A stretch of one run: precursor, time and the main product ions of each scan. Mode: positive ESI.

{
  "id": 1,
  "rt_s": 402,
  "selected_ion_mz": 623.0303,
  "mz_values": [221.1388,274.9304,288.9283,289.9398,352.9549,373.9630,393.9680,395.9662,455.9809,475.9899,540.0011,558.0206,620.3046,623.0350],
  "intensity_values": [39.58,34.63,32.98,53.78,31.66,34.30,77.53,30.34,54.75,54.09,98.68,100.00,30.67,87.42]
}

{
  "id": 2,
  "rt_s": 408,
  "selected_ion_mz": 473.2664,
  "mz_values": [120.9662,195.0016,228.9774,290.9278,308.9398,313.2747,314.2795,393.1736,415.2243,433.2314,434.2340,442.7377,449.1942,473.2609],
  "intensity_values": [33.59,41.21,19.60,20.00,31.81,60.21,17.80,12.60,19.40,100.00,30.00,21.20,32.01,21.59]
}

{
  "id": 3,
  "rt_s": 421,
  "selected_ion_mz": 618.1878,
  "mz_values": [113.9625,136.9237,331.9540,351.9612,393.9656,424.1437,454.1418,477.9804,539.2580,540.0023,557.2814,558.0110,558.2715,616.1937],
  "intensity_values": [100.00,79.59,40.77,44.65,48.05,46.12,40.28,82.52,39.79,78.66,41.26,54.35,36.40,53.91]
}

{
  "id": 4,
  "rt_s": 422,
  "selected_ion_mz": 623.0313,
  "mz_values": [289.9403,331.9503,393.9701,395.9656,413.9760,415.9747,455.9904,475.9891,477.9897,539.2709,540.0051,541.0101,558.0143,623.0298],
  "intensity_values": [33.04,47.28,77.18,40.73,29.90,48.14,31.90,78.90,59.53,43.29,100.00,35.04,43.29,89.17]
}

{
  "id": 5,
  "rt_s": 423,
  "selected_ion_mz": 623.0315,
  "mz_values": [190.9591,289.9444,331.9447,349.9643,353.9564,393.9704,413.9739,415.9737,455.9848,475.9939,477.9895,540.0024,540.2660,623.0275],
  "intensity_values": [15.73,22.19,18.26,15.86,22.48,26.27,16.01,22.33,17.27,27.38,27.54,83.70,17.56,100.00]
}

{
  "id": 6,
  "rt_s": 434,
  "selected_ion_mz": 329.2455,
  "mz_values": [207.1249,289.2450,329.2461],
  "intensity_values": [10.91,4.61,100.00]
}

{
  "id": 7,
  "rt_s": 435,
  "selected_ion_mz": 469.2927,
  "mz_values": [98.9837,111.1150,155.0102,173.0220,173.1312,175.1467,229.0455,230.0514,271.1999,297.2769,327.2908,395.2556,425.3408,469.2914],
  "intensity_values": [16.99,7.29,100.00,24.49,7.03,13.84,35.18,7.56,17.05,13.57,10.10,17.40,8.70,26.88]
}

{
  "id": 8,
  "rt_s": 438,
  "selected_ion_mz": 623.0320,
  "mz_values": [290.9272,331.9473,351.9625,395.9716,416.9734,455.9924,456.9884,475.9912,477.9938,500.3759,540.0060,558.0115,619.3106,623.0302],
  "intensity_values": [35.35,29.34,38.01,33.67,32.35,63.33,40.01,66.01,41.33,30.00,98.72,40.33,41.67,100.00]
}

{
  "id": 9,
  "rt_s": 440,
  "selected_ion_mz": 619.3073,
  "mz_values": [187.1440,269.9376,301.1557,331.9529,333.9442,393.9756,413.9767,457.9704,475.9923,477.9855,539.4105,540.0038,558.0130,619.3110],
  "intensity_values": [16.75,12.95,12.26,34.89,22.45,18.65,18.31,19.35,28.49,23.83,14.69,42.31,22.62,100.00]
}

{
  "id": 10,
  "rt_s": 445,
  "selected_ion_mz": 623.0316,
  "mz_values": [269.9344,291.9378,329.9585,331.9517,349.9662,393.9727,395.9602,413.9727,415.9765,475.9910,477.9917,540.0089,558.0145,623.0320],
  "intensity_values": [16.27,20.68,16.44,15.42,23.05,25.43,18.47,18.81,32.54,27.79,27.13,46.09,19.83,100.00]
}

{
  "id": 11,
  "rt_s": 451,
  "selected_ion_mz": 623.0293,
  "mz_values": [177.1093,186.9630,283.0202,301.1580,333.9458,336.9371,393.9742,395.9617,415.9733,455.9927,475.9933,477.9911,540.0069,623.0330],
  "intensity_values": [18.91,27.79,17.77,24.61,19.14,22.10,80.42,19.37,56.27,21.64,17.31,50.13,53.10,100.00]
}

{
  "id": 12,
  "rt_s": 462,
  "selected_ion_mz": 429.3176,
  "mz_values": [115.0349,133.0936,135.1212,149.0957,150.0978,163.1062,253.1958,271.2032,413.3428,427.2768,429.3190],
  "intensity_values": [6.29,5.54,7.21,53.61,12.67,5.45,7.55,13.17,7.46,8.39,100.00]
}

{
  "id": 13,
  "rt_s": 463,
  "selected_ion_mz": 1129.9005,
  "mz_values": [149.1318,163.1480,195.1384,245.2265,263.2007,323.2733,341.2843,359.2960,360.2982,735.5917,736.5944,753.6035,754.6064,755.6093],
  "intensity_values": [4.10,3.36,4.10,3.91,3.85,5.22,11.96,100.00,23.00,9.03,3.92,41.36,19.25,4.32]
}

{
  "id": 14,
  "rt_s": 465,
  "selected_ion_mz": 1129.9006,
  "mz_values": [149.1324,177.1639,195.1379,209.1535,263.2003,323.2734,341.2842,359.2953,360.2981,735.5908,736.5953,753.6033,754.6063,755.6083],
  "intensity_values": [3.72,3.48,4.94,3.11,3.15,5.18,11.41,100.00,22.78,6.86,4.10,33.52,18.05,4.09]
}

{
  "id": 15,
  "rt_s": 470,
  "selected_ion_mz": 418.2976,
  "mz_values": [114.0369,120.0115,121.0143,122.0075,122.0268,132.0476,160.0429,161.0276,161.1270,178.0527,179.0416,180.0484,381.3185,418.2984],
  "intensity_values": [6.84,93.26,7.59,13.43,21.47,14.69,14.25,35.16,7.09,100.00,12.49,8.85,9.61,45.63]
}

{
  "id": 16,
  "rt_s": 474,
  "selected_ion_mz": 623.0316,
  "mz_values": [185.9523,289.9460,351.9645,353.9548,393.9727,415.9655,455.9880,457.9848,475.9873,477.9910,540.0052,541.0041,558.0303,623.0311],
  "intensity_values": [31.59,24.02,30.08,18.18,46.53,41.55,29.43,23.16,46.32,31.15,73.60,22.51,33.96,100.00]
}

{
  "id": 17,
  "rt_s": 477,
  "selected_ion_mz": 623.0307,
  "mz_values": [269.9392,319.2302,323.2588,331.9526,393.9760,413.9727,415.9696,455.9828,476.0033,477.9880,540.0054,541.0135,558.0192,623.0330],
  "intensity_values": [24.82,23.87,22.44,15.51,23.62,30.31,19.81,17.90,18.86,43.45,62.78,16.95,20.76,100.00]
}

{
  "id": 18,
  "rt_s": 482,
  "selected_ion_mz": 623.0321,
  "mz_values": [323.2541,331.9513,346.2664,351.9638,353.9542,393.9709,413.9799,455.9919,475.9904,477.9905,540.0029,541.0157,558.0161,623.0338],
  "intensity_values": [68.22,46.61,35.80,47.55,33.95,51.26,35.18,26.85,38.29,65.77,65.45,25.63,48.78,100.00]
}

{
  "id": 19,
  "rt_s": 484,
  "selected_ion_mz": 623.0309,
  "mz_values": [308.9415,311.9500,323.2546,324.2582,331.9487,349.9615,413.9676,455.9877,457.9792,475.9945,477.9875,540.0100,558.0183,623.0310],
  "intensity_values": [27.25,29.24,100.00,21.00,36.24,41.48,21.99,44.49,21.24,38.25,43.73,48.22,28.99,68.73]
}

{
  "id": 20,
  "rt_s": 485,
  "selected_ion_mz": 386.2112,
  "mz_values": [172.0195,179.0033,193.0234,206.9936,297.1604,322.1536,324.1736,339.2243,366.1822,367.3320,368.2014,369.2096,370.1978,386.2108],
  "intensity_values": [7.86,7.53,11.76,8.78,6.29,8.28,26.83,6.29,14.40,10.68,18.79,8.69,19.29,100.00]
}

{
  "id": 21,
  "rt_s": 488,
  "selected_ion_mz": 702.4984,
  "mz_values": [103.0397,117.0890,131.0696,133.0853,147.0660,177.1140,207.1251,266.2589,346.1875,367.1901,517.2841,685.4764,686.4705,702.4985],
  "intensity_values": [17.20,4.51,5.91,13.85,8.46,5.72,4.65,5.62,5.39,4.60,6.23,8.18,6.23,100.00]
}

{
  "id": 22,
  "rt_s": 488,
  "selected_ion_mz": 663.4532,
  "mz_values": [149.1344,161.1339,193.1555,263.2339,343.1600,345.1713,346.1729,348.1743,361.2737,363.1880,364.1857,366.2995,605.4206,660.4756],
  "intensity_values": [32.28,21.94,24.14,21.62,26.64,100.00,25.70,42.32,25.70,69.56,25.39,73.01,48.88,65.48]
}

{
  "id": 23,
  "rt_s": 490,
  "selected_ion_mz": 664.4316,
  "mz_values": [177.1146,299.1291,605.4230,606.4322,661.4786,662.4438,664.4308],
  "intensity_values": [10.34,13.83,28.26,7.70,10.94,7.58,100.00]
}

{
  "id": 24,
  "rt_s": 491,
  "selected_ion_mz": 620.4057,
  "mz_values": [289.9447,321.2373,351.9615,393.9729,413.9799,415.9702,475.9971,477.9820,540.0092,558.0229,561.3947,562.4030,617.4607,620.4066],
  "intensity_values": [5.87,5.94,8.65,8.46,7.77,12.57,4.93,13.45,19.57,4.67,24.50,11.43,7.39,100.00]
}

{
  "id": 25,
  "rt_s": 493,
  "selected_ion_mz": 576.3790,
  "mz_values": [517.3711,517.4487,518.3848,576.3807],
  "intensity_values": [47.96,26.61,17.98,100.00]
}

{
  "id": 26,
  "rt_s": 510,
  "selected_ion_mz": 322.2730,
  "mz_values": [321.2389,322.2723],
  "intensity_values": [25.49,100.00]
}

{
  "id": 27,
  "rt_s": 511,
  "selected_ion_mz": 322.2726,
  "mz_values": [122.9672,322.2715],
  "intensity_values": [2.43,100.00]
}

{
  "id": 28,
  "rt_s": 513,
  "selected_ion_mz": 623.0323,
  "mz_values": [245.9419,274.9371,290.9260,322.2737,331.9525,353.9509,393.9700,413.9784,415.9742,475.9867,540.0061,545.4063,558.0120,623.0328],
  "intensity_values": [27.02,31.31,25.24,27.52,43.43,27.26,45.71,61.58,29.55,26.51,40.64,56.80,25.24,100.00]
}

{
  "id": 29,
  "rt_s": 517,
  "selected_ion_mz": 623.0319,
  "mz_values": [186.9628,208.9685,211.0368,289.9452,393.9817,413.9772,415.9674,455.9902,457.9953,475.9933,477.9951,540.0088,558.0167,623.0330],
  "intensity_values": [34.12,59.78,40.18,35.14,32.09,36.47,33.45,59.78,43.59,43.25,38.51,58.11,28.37,100.00]
}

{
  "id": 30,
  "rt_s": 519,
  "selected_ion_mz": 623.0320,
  "mz_values": [215.1421,287.9415,310.2490,333.9550,393.9722,413.9778,414.9546,455.9891,457.9793,475.9934,540.0046,558.0135,620.5764,623.0316],
  "intensity_values": [53.52,46.51,37.27,31.00,43.55,28.42,31.73,37.27,50.93,51.31,100.00,29.16,29.90,87.85]
}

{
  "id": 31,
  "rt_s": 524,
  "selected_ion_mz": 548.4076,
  "mz_values": [125.1347,131.0693,155.0092,211.0387,214.1220,226.1217,227.2374,228.2393,260.1288,272.1292,291.2586,502.3957,533.3221,548.4088],
  "intensity_values": [4.41,12.49,8.39,3.23,9.66,8.52,19.79,10.05,10.05,8.34,2.97,4.28,4.81,100.00]
}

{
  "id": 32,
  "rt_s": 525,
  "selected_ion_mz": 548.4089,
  "mz_values": [131.0716,200.1088,214.1267,226.1193,260.1317,261.1288,272.1268,273.1301,286.1487,377.2695,384.3596,502.4063,533.3192,548.4081],
  "intensity_values": [5.75,3.60,2.44,6.00,9.67,3.00,12.81,4.76,6.21,2.40,3.92,3.49,2.33,100.00]
}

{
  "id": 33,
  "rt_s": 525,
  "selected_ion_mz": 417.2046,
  "mz_values": [145.0079,161.0223,163.0158,187.0570,227.0795,297.1631,298.1658,299.1636,325.1583,326.1647,343.1678,345.1601,399.1939,417.2055],
  "intensity_values": [6.83,10.31,6.47,8.25,6.62,100.00,10.53,21.84,14.79,6.68,19.48,11.24,7.54,96.24]
}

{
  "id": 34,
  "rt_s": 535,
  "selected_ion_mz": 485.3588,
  "mz_values": [194.1151,206.1164,482.4016,483.3473,483.4059,485.3596],
  "intensity_values": [5.32,3.12,33.13,7.58,23.12,100.00]
}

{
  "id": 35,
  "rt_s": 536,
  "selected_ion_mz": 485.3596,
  "mz_values": [168.0347,206.1213,208.1017,482.4004,482.8120,483.4006,485.3589],
  "intensity_values": [9.75,5.27,8.25,33.50,6.37,25.15,100.00]
}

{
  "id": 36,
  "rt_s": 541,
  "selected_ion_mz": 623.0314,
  "mz_values": [274.9341,289.9443,331.9538,333.9477,351.9654,393.9685,413.9729,415.9736,455.9890,477.9840,540.0058,558.0123,620.5480,623.0325],
  "intensity_values": [23.66,34.69,33.10,35.58,46.16,22.52,21.63,25.22,21.85,42.59,100.00,42.59,23.66,57.23]
}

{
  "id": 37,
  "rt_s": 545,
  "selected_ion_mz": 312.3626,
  "mz_values": [296.2944,297.2768,312.3621],
  "intensity_values": [2.60,2.74,100.00]
}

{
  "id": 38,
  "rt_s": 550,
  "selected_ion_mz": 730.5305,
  "mz_values": [103.0396,131.0703,133.0845,147.0626,177.1159,335.0709,713.4991,730.5275],
  "intensity_values": [12.84,5.03,12.25,6.95,4.90,5.96,13.65,100.00]
}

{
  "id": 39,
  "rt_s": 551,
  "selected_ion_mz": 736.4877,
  "mz_values": [147.1150,173.0204,184.0735,306.2815,378.3339,484.2350,677.4746,734.5551,736.4890],
  "intensity_values": [23.12,22.88,23.12,60.64,16.52,15.57,41.30,17.23,100.00]
}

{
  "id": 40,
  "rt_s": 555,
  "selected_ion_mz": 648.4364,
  "mz_values": [157.1221,264.2688,299.1384,319.2316,321.2397,321.3050,589.4290,630.6044,648.4364],
  "intensity_values": [11.90,29.93,12.46,11.90,23.62,18.41,11.71,21.00,100.00]
}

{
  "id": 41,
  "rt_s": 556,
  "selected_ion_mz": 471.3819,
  "mz_values": [140.0693,169.0274,182.1212,469.4111,471.3812],
  "intensity_values": [3.66,3.60,6.11,4.04,100.00]
}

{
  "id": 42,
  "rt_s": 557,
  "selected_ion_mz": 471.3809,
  "mz_values": [144.0831,169.0260,341.2955,468.4048,469.4220,471.3797],
  "intensity_values": [5.06,7.03,5.01,5.21,5.56,100.00]
}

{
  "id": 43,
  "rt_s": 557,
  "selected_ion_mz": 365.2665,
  "mz_values": [151.0967,303.1251,363.2861,365.2654],
  "intensity_values": [4.58,9.63,13.61,100.00]
}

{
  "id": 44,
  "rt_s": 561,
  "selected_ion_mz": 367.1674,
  "mz_values": [131.0856,134.9854,144.0022,183.0259,185.0011,190.0077,201.0188,213.0671,237.0716,321.1612,322.1650,349.1560,351.1588,367.1690],
  "intensity_values": [5.04,6.54,5.46,6.71,6.59,6.54,4.68,6.17,6.41,6.00,4.80,7.79,7.20,100.00]
}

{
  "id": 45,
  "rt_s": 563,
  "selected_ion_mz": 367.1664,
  "mz_values": [131.0868,145.1050,149.1035,157.1012,158.9847,161.0038,189.0333,197.0460,207.0087,209.0104,213.0644,214.0769,349.1550,367.1685],
  "intensity_values": [3.76,4.75,5.15,4.71,5.23,4.64,3.92,4.32,4.24,4.24,4.40,3.88,5.27,100.00]
}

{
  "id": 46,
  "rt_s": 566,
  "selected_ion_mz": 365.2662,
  "mz_values": [142.9912,147.1208,158.9887,161.0052,174.0137,175.0173,185.0379,196.0122,215.0151,217.0231,255.1121,349.1552,363.2800,365.2665],
  "intensity_values": [5.02,4.33,7.09,8.03,5.27,6.97,6.90,6.15,4.71,6.71,4.39,9.23,6.27,100.00]
}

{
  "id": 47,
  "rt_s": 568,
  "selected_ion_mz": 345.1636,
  "mz_values": [134.9838,172.1455,173.0352,243.1025,255.1165,265.2550,297.1648,298.1628,299.1583,300.1638,325.1596,327.1543,343.1710,345.1653],
  "intensity_values": [5.10,6.28,5.20,5.20,4.77,5.01,18.14,9.16,13.27,6.99,6.90,5.20,100.00,45.83]
}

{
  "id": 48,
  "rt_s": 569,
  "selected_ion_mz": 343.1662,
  "mz_values": [147.9938,159.0229,207.1305,213.0719,215.0863,241.0990,297.1622,298.1743,325.1611,326.1631,327.1607,341.2325,341.3002,343.1676],
  "intensity_values": [5.45,5.73,5.14,7.18,9.18,6.00,22.91,6.18,9.27,5.36,6.46,5.36,6.32,100.00]
}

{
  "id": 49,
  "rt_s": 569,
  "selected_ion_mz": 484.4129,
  "mz_values": [107.0876,150.1265,162.1283,182.1219,196.1330,197.1382,208.1327,222.1470,297.1631,438.4098,482.3972,482.4495,482.5274,484.4132],
  "intensity_values": [4.10,12.17,10.76,2.61,9.11,4.18,17.55,5.67,6.87,3.89,4.02,3.77,6.50,100.00]
}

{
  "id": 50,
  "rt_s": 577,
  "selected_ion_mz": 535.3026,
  "mz_values": [152.0053,211.0424,520.5084,535.3025],
  "intensity_values": [9.92,8.09,6.41,100.00]
}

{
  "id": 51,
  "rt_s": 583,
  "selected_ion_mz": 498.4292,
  "mz_values": [159.1176,164.1423,165.1410,190.1591,210.1471,222.1469,223.1484,236.1644,360.2476,495.5694,498.4294],
  "intensity_values": [3.70,7.80,3.23,6.52,9.19,12.22,3.34,8.26,3.70,5.90,100.00]
}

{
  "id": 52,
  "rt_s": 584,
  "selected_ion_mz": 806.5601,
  "mz_values": [180.1047,204.0879,356.2628,357.2718,358.2852,413.2643,414.2706,415.2821,416.2861,431.2718,628.5756,804.5588,804.6037,806.5610],
  "intensity_values": [6.14,10.69,7.21,7.15,5.44,26.24,9.74,16.38,4.43,7.09,5.69,5.50,5.63,100.00]
}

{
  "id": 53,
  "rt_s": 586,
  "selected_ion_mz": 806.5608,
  "mz_values": [168.0391,180.1007,204.0860,285.1163,413.2672,414.2655,415.2797,416.2793,431.2748,659.2866,791.4665,792.4809,806.5615],
  "intensity_values": [7.83,13.30,17.49,9.02,40.80,10.38,11.84,9.65,9.74,14.85,11.20,7.47,100.00]
}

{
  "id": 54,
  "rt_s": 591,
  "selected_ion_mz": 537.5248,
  "mz_values": [142.0250,151.0773,165.0916,168.0385,252.2712,264.2697,265.2731,282.2814,397.3818,502.4929,520.5062,521.5096,535.3936],
  "intensity_values": [24.94,13.93,8.26,5.10,10.69,100.00,12.79,16.11,10.77,7.29,46.73,26.95,8.34]
}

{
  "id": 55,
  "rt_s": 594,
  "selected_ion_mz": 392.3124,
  "mz_values": [172.0307,186.0462,187.0518,195.0182,199.0555,201.0372,209.0078,211.0166,211.0571,212.0661,215.0217,251.0979,375.1766,392.3165],
  "intensity_values": [78.81,100.00,73.73,46.70,96.34,48.90,48.90,89.79,61.33,71.53,52.54,72.27,94.87,68.60]
}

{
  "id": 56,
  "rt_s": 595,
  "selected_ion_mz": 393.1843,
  "mz_values": [158.9855,161.0009,171.0220,173.0020,189.0400,199.0535,201.0552,212.0562,223.0282,227.0795,243.0304,281.1280,375.1722,393.1843],
  "intensity_values": [7.59,5.13,5.52,4.53,3.89,8.33,4.19,4.24,4.04,7.34,4.58,6.21,7.00,100.00]
}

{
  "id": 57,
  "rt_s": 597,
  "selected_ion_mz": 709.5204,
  "mz_values": [184.0735,221.1368,285.2397,286.2450,313.2769,357.2727,365.2998,379.3228,566.5471,567.5564,707.5717,709.5202],
  "intensity_values": [8.51,3.45,10.18,8.04,7.83,5.17,5.33,4.33,6.74,3.97,4.02,100.00]
}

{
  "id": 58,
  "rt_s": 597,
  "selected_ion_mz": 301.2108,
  "mz_values": [95.0838,97.1011,109.1012,239.2405,240.2393,257.2468,257.2911,258.2506,259.2515,275.2564,276.2601,277.2686,299.2794,301.2112],
  "intensity_values": [4.47,4.21,5.07,5.33,15.06,28.34,4.47,100.00,29.66,4.34,26.44,8.62,5.86,42.70]
}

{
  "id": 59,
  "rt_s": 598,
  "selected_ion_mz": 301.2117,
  "mz_values": [109.1006,123.1162,151.1491,188.1714,202.1881,239.2352,240.2406,257.2474,258.2510,259.2549,275.2582,276.2603,277.2643,301.2107],
  "intensity_values": [4.47,4.51,4.68,7.66,4.60,5.32,15.03,26.49,100.00,24.01,5.58,19.46,7.28,28.74]
}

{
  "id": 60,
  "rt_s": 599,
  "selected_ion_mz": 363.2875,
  "mz_values": [317.2432,333.2379,363.2879],
  "intensity_values": [1.45,1.08,100.00]
}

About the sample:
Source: Homo sapiens
Instrument: maXis
Study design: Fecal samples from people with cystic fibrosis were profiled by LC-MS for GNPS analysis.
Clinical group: cystic fibrosis
Material: feces
Title: CF Fecal study
